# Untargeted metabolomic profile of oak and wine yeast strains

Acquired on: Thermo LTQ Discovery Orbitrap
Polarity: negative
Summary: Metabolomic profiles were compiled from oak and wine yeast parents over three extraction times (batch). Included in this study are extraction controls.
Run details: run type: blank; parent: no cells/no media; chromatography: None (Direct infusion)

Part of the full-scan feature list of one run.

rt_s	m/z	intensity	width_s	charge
14	164.050	1.3e5	3	-
14	495.044	7.3e4	6	-
14	131.036	6.0e4	14	-
14	390.792	3.6e4	5	-
14	216.919	3.0e5	7	-
14	434.930	2.2e5	5	-
14	374.817	1.1e5	7	-
14	164.061	8.7e4	7	-
14	232.893	7.9e4	6	-
14	216.929	7.1e4	8	-
14	164.046	7.1e4	8	-
14	284.014	5.2e4	3	-
14	517.025	4.0e4	6	-
14	487.057	3.8e4	6	-
15	238.892	5.2e5	7	-
15	254.866	3.4e5	7	-
15	260.874	2.2e5	6	-
15	380.825	8.2e4	4	-
15	396.799	7.8e4	7	-
15	292.822	6.5e4	6	-
15	194.947	5.6e4	5	-
15	369.972	5.5e4	5	-
15	471.080	4.5e4	4	-
15	362.988	4.5e4	4	-
15	234.915	4.5e4	8	-
15	412.773	4.2e4	4	-
15	276.848	2.0e5	6	-
15	238.902	1.9e5	7	-
15	238.985	1.8e5	13	-
15	254.876	1.2e5	6	-
15	456.912	9.5e4	5	-
15	134.917	8.9e4	11	-
15	72.938	8.4e4	4	-
15	164.038	8.4e4	7	-
15	270.840	7.6e4	4	-
15	440.938	7.5e4	6	-
15	72.954	5.5e4	5	-
15	485.720	4.7e4	13	-
15	236.865	3.4e4	4	-
16	656.260	4.2e5	4	-
16	277.024	2.8e5	5	-
16	161.046	1.8e5	13	-
16	418.957	1.5e5	8	-
16	655.870	4.3e5	4	2
16	277.034	3.9e5	5	-
16	359.121	3.1e5	6	-
16	153.018	1.0e5	8	-
16	163.960	8.3e4	6	-
16	163.974	7.6e4	5	-
16	72.866	6.8e4	6	-
16	72.893	5.4e4	6	-
16	302.978	5.0e4	6	-
16	299.016	4.9e4	7	-
16	111.009	4.6e4	5	-
16	274.898	4.4e4	9	-
16	318.952	3.4e4	6	-
17	367.106	1.5e6	5	1
17	655.731	2.4e5	2	-
17	501.052	7.3e4	6	-
17	279.164	7.1e4	8	-
17	420.244	5.5e4	5	-
17	163.934	4.9e4	5	-
17	198.955	4.3e4	7	-
17	141.054	2.9e4	3	-
17	94.981	1.7e6	5	-
17	656.136	3.8e5	4	3
17	366.110	3.7e5	5	-
17	395.249	2.0e5	9	-
17	141.018	1.3e5	8	-
17	336.963	8.5e4	5	-
17	164.127	8.1e4	10	-
17	164.138	8.0e4	5	-
17	309.176	5.7e4	4	-
17	72.952	5.6e4	10	-
17	699.437	5.0e4	9	-
17	221.013	4.2e4	6	-
17	112.938	4.0e4	6	-
17	190.973	3.8e4	8	-
17	197.017	3.1e4	7	-
17	404.285	3.0e4	4	-
18	307.196	1.2e6	7	1
18	179.057	6.4e5	10	1
18	656.420	2.9e5	3	-
18	212.946	1.9e5	6	-
18	381.233	1.5e5	5	-
18	320.988	1.3e5	7	-
18	143.036	1.2e5	17	-
18	228.920	1.2e5	6	-
18	361.008	1.2e5	6	-
18	139.008	1.2e5	3	-
18	323.191	1.2e5	5	-
18	321.211	8.0e4	6	-
18	164.086	6.7e4	5	-
18	247.064	6.2e4	5	-
18	360.124	5.9e4	4	-
18	282.034	5.9e4	8	-
18	187.043	4.9e4	7	-
18	260.884	4.8e4	4	-
18	72.963	2.7e4	5	-
18	351.222	3.9e5	7	-
18	293.180	3.8e5	7	1
18	656.680	3.0e5	1	-
18	337.206	2.0e5	8	-
18	656.840	1.1e5	2	-
18	439.275	8.5e4	7	-
18	200.946	8.1e4	7	-
18	164.154	7.7e4	1	-
18	656.928	7.6e4	2	-
18	168.992	4.8e4	4	-
18	95.953	4.6e4	12	-
18	282.253	2.5e4	2	-
19	656.732	2.6e5	4	-
19	283.031	2.2e5	7	-
19	656.788	1.9e5	2	-
19	448.275	7.2e4	7	-
19	655.769	1.6e5	3	-
19	186.930	7.0e4	6	-
19	655.481	5.6e4	4	-
19	87.586	2.7e4	14	-
19	81.638	2.4e4	8	-
20	655.923	3.6e5	2	-
20	164.003	9.8e4	4	-
20	163.974	9.0e4	2	-
20	163.935	4.2e4	6	-
20	72.872	4.2e4	9	-
20	314.890	3.0e4	4	-
20	655.970	3.4e5	4	-
20	326.560	1.2e5	3	-
20	163.982	1.1e5	2	-
20	72.879	5.7e4	12	-
20	425.259	5.5e4	9	-
20	72.871	5.5e4	2	-
20	224.907	5.2e4	9	-
20	164.026	4.6e4	3	-
20	396.252	4.5e4	9	-
20	197.020	3.4e4	5	-
21	656.189	5.7e5	7	-
21	326.549	1.9e5	4	-
21	115.077	4.6e4	6	-
21	112.986	4.5e4	7	-
21	236.913	4.0e4	16	-
21	656.607	2.8e5	3	-
21	164.142	1.2e5	3	-
21	192.995	5.0e4	15	-
21	258.895	3.6e4	4	-
22	94.981	2.0e6	4	-
22	163.998	7.3e4	8	-
22	156.945	2.9e4	5	-
22	164.082	9.3e4	14	-
22	72.939	4.7e4	3	-
22	240.881	4.1e4	9	-
23	656.745	1.2e5	7	-
23	164.110	7.4e4	4	-
23	326.526	4.6e4	3	-
23	72.961	3.7e4	3	-
23	656.087	3.9e5	4	-
23	326.568	1.8e5	3	-
24	656.108	3.8e5	3	3
24	656.181	3.3e5	2	-
24	655.708	2.0e5	3	-
24	655.682	1.8e5	2	-
24	655.624	8.0e4	5	-
24	163.987	6.6e4	6	-
24	72.902	6.5e4	8	-
24	72.900	6.3e4	9	-
24	655.445	4.9e4	3	-
24	72.852	3.1e4	5	-
24	72.862	2.8e4	8	-
24	656.121	3.1e5	8	-
24	205.053	6.7e4	15	-
24	182.932	5.6e4	19	-
24	72.952	4.3e4	10	-
24	655.418	4.0e4	4	-
24	220.982	3.3e4	3	-
24	75.962	2.9e4	6	-
25	326.534	1.3e5	6	-
25	72.925	7.3e4	9	-
25	72.891	5.6e4	6	-
25	326.552	2.0e5	5	-
25	655.918	1.9e5	2	-
25	220.888	1.6e5	16	-
26	655.844	3.1e5	3	-
26	655.984	2.3e5	3	-
26	655.778	1.6e5	5	-
26	164.070	9.5e4	12	-
26	260.880	8.3e4	14	-
26	163.942	4.7e4	4	-
26	679.226	4.6e4	7	-
26	72.865	2.4e4	5	-
26	164.054	9.2e4	8	-
27	72.952	5.5e4	10	-
27	115.017	3.0e4	7	-
27	656.638	2.0e5	6	-
27	656.817	1.4e5	2	-
27	164.029	9.7e4	10	-
27	164.161	5.3e4	9	-
27	164.152	4.5e4	3	-
27	657.061	4.2e4	3	-
27	216.920	3.8e4	11	-
27	655.579	3.3e4	3	-
27	94.981	2.0e6	6	-
27	164.145	6.5e4	3	-
27	72.956	4.3e4	3	-
27	157.064	3.9e4	15	-
28	656.506	3.7e5	12	-
28	656.374	3.5e5	8	-
28	164.078	1.1e5	9	-
28	656.913	6.5e4	6	-
28	139.036	2.8e4	3	-
28	72.986	2.4e4	9	-
28	72.983	2.0e4	4	-
28	655.828	1.5e5	2	-
28	292.954	5.0e4	18	-
28	206.912	4.0e4	15	-
28	356.864	3.0e4	3	-
28	81.638	2.9e4	8	-
29	164.034	1.0e5	9	-
29	655.862	9.7e4	3	-
29	164.101	7.4e4	10	-
29	164.196	7.7e4	5	-
29	72.968	4.6e4	7	-
29	156.945	4.5e4	6	-
29	100.986	4.5e4	12	-
29	164.183	4.3e4	5	-
29	72.976	3.6e4	6	-
30	72.937	6.8e4	8	-
30	72.954	4.3e4	6	-
30	699.453	4.2e4	3	-
30	234.933	3.8e4	3	-
30	656.717	2.5e5	4	-
30	164.168	7.9e4	11	-
30	72.963	6.1e4	9	-
30	72.931	5.5e4	8	-
30	164.209	5.1e4	6	-
30	72.972	4.9e4	5	-
30	72.966	4.4e4	8	-
30	72.970	4.0e4	6	-
30	164.230	3.0e4	6	-
31	137.028	1.2e6	16	-
31	164.032	8.5e4	4	-
31	656.424	3.2e5	7	-
31	164.118	8.3e4	11	-
31	164.135	7.3e4	15	-
31	72.917	6.9e4	9	-
31	263.029	6.3e4	17	-
31	72.901	6.2e4	19	-
31	72.957	5.8e4	8	-
31	103.058	3.4e4	6	-
32	656.197	3.6e5	4	-
32	326.542	2.0e5	3	-
32	655.968	1.3e5	3	-
32	164.085	7.6e4	3	-
32	655.759	5.3e4	4	-
32	274.869	4.0e4	8	-
32	78.967	3.2e4	4	-
32	282.252	3.0e4	6	-
32	656.117	4.3e5	3	-
32	655.817	1.1e5	4	-
32	172.929	3.4e4	8	-
33	656.584	2.8e5	3	-
33	164.149	6.9e4	16	-
33	72.959	6.2e4	4	-
33	72.950	5.7e4	7	-
33	72.958	5.2e4	4	-
33	657.015	4.8e4	4	-
33	164.181	4.7e4	4	-
33	72.969	4.2e4	7	-
33	656.068	4.1e5	3	-
33	656.667	1.8e5	4	-
33	164.124	1.0e5	3	-
33	164.039	9.7e4	19	-
33	164.011	9.4e4	4	-
33	163.994	5.4e4	8	-
33	366.846	3.1e4	7	-
34	656.558	2.5e5	2	-
34	326.556	1.8e5	4	-
34	164.155	8.6e4	2	-
34	164.131	8.3e4	9	-
34	220.982	3.2e4	10	-
34	326.612	2.5e4	4	-
34	420.856	2.3e4	4	-
35	655.950	3.5e5	3	-
35	655.853	1.7e5	3	-
35	655.630	1.3e5	4	-
35	163.969	7.3e4	4	-
35	655.444	4.4e4	3	-
35	72.870	4.4e4	4	-
35	657.100	3.2e4	6	-
35	139.036	2.7e4	3	-
35	72.851	2.3e4	2	-
36	655.832	3.6e5	3	2
36	656.014	2.8e5	2	-
36	655.891	1.5e5	3	-
36	163.985	6.9e4	5	-
36	72.886	6.1e4	4	-
36	163.977	6.0e4	8	-
36	320.896	3.8e4	8	-
36	72.853	2.6e4	5	-
36	163.910	2.5e4	4	-
36	656.272	4.5e5	4	-
36	656.294	4.2e5	4	-
37	656.148	4.2e5	3	-
37	656.089	3.6e5	4	-
37	311.296	4.8e4	30	-
37	83.048	3.2e4	4	-
37	448.275	3.0e4	4	-
37	298.915	2.2e4	2	-
37	655.977	3.1e5	4	-
37	326.538	2.1e5	3	-
37	655.939	2.1e5	5	-
37	655.906	1.8e5	4	-
37	164.005	1.2e5	1	-
37	163.989	9.5e4	6	-
37	163.998	9.0e4	5	-
37	163.982	7.3e4	3	-
37	72.886	6.0e4	7	-
37	485.732	5.1e4	3	-
37	163.939	5.1e4	4	-
37	699.455	4.6e4	3	-
37	272.922	3.1e4	6	-
38	164.076	7.6e4	3	-
38	72.889	3.5e4	10	-
38	164.146	1.2e5	6	-
38	326.521	3.6e4	3	-
38	419.361	3.2e4	5	-
38	197.167	2.5e4	6	-
39	656.511	2.3e5	5	-
39	655.792	1.7e5	7	-
39	164.089	8.1e4	11	-
39	164.105	7.4e4	5	-
39	115.077	3.7e4	5	-
39	81.635	3.1e4	2	-
39	656.747	2.8e5	2	-
39	656.860	1.8e5	3	-
39	164.154	7.5e4	6	-
39	164.180	6.6e4	3	-
39	72.971	6.1e4	5	-
39	326.574	5.4e4	2	-
39	164.203	5.3e4	4	-
39	164.189	4.9e4	5	-
39	225.009	3.9e4	8	-
39	241.218	3.5e4	15	-
40	358.881	5.9e4	4	-
40	224.907	3.4e4	8	-
40	656.363	5.2e5	4	-
40	656.325	5.0e5	5	-
40	164.086	1.2e5	5	-
41	326.532	1.5e5	2	-
41	656.893	1.3e5	5	-
41	164.157	9.0e4	6	-
41	164.163	7.7e4	5	-
41	72.975	4.4e4	4	-
41	195.790	4.4e4	5	-
41	164.229	3.6e4	4	-
41	75.963	2.7e4	4	-
41	72.988	2.3e4	3	-
41	164.093	1.4e5	8	-
41	72.928	6.5e4	5	-
41	137.028	1.2e6	3	-
41	656.415	3.3e5	7	-
41	164.114	6.7e4	6	-
41	72.977	4.1e4	4	-
41	274.882	3.6e4	8	-
42	298.962	3.2e4	3	-
42	96.985	2.4e4	3	-
43	656.076	3.5e5	3	-
43	655.663	1.4e5	3	-
44	655.794	1.4e5	4	-
44	163.985	7.4e4	3	-
